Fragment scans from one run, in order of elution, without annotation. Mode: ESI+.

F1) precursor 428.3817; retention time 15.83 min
strong (>30%): 428.3823
medium (5-30%): 121.1004 142.9767 147.0265 154.9981 158.9588 167.0099 185.0102 209.0644 241.0746 243.1003 294.1725 315.1989 322.1537 341.1822 359.2026 425.2896 425.4946
weak (<5%): 136.0975 160.0405 162.9885 169.0196 170.9945 187.0028 190.0404 195.0742 211.8761 213.0353 232.1590 237.1036 258.2809 293.2050 294.0532 339.2208 351.9875 381.1798

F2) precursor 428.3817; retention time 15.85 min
strong (>30%): 428.3826
medium (5-30%): 105.0466 118.9750 132.9965 134.9683 140.0754 158.9586 159.0088 162.1321 167.0974 172.9863 173.1144 185.0119 189.0023 193.1745 199.0225 201.0242 203.9488 211.0794 213.0410 220.1613 228.1275 246.1791 281.1068 312.3015 315.1906 318.1245 319.1108 323.8688 335.1513 337.1704 358.1530 372.1033 383.1698 412.3513 426.2764

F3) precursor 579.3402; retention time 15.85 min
strong (>30%): 579.3398
medium (5-30%): 108.9012 117.9581 277.1384 298.8517 310.1694 313.1487 327.2330 341.2009 373.2199 389.1892 416.4084 437.2526 467.2057 493.2453 495.9309 497.2908 508.8601 526.8809 531.3434 537.2844 552.3350 570.6616 576.4073 577.3320 577.4093 577.4625 577.5323

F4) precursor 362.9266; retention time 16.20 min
strong (>30%): 90.9763 158.9649
medium (5-30%): 69.9480 93.9216 116.0522 118.0501 141.0620 153.0271 159.9660 160.9716 164.1013 181.0085 184.2157 184.8854 185.0935 185.2126 187.2062 199.0584 205.8831 222.1323 226.9478 228.1303 236.1005 247.2146 278.1350 282.0772 294.9470 297.0502 300.8893 307.2008 315.3015 320.1733 321.1201 360.1647 360.3534 361.4031

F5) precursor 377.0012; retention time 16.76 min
strong (>30%): 335.1647 337.1774
medium (5-30%): 115.9588 142.9784 149.0284 151.0177 152.0182 165.0321 167.0838 169.8781 172.9071 174.8967 179.0509 180.9924 191.1019 200.0018 205.0656 220.7599 237.0531 253.0778 255.0674 265.8069 265.8684 266.9099 272.9975 311.9538 313.2069 314.8569 331.2105 333.1538 336.1728 342.8148 351.1685 353.1794 354.1800 355.1921

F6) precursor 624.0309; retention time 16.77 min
strong (>30%): 622.0293
medium (5-30%): 477.9878 540.0060 558.0154
weak (<5%): 393.9699 415.9722 455.9867 475.9929 541.0109 624.0341

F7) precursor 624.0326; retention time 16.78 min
strong (>30%): 622.0289
medium (5-30%): 393.9704 477.9895 540.0052
weak (<5%): 331.9521 351.9590 413.9785 415.9695 455.9865 475.9908 558.0179

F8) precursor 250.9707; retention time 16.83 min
strong (>30%): 115.9584
medium (5-30%): 82.0080 109.0289 110.0608 113.9619 116.0436 116.9614 117.9610 118.9904 122.9550 131.0452 131.9775 132.9635 133.9708 134.0637 134.9720 138.9897 145.0656 151.8711 151.9847 157.9669 158.9252 166.9758 167.9112 173.0063 174.9078 183.0170 184.9555 192.9472 200.9220 205.0225 219.8923 229.0555 229.9167 232.9012 239.0692

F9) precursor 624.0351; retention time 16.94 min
strong (>30%): 622.0286
medium (5-30%): 477.9899 540.0044 558.0157
weak (<5%): 331.9529 393.9712 413.9752 415.9708 455.9885 475.9916 541.0099 624.0337

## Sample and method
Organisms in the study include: Homo sapiens, Rattus norvegicus
Instrument: maXis
Preparation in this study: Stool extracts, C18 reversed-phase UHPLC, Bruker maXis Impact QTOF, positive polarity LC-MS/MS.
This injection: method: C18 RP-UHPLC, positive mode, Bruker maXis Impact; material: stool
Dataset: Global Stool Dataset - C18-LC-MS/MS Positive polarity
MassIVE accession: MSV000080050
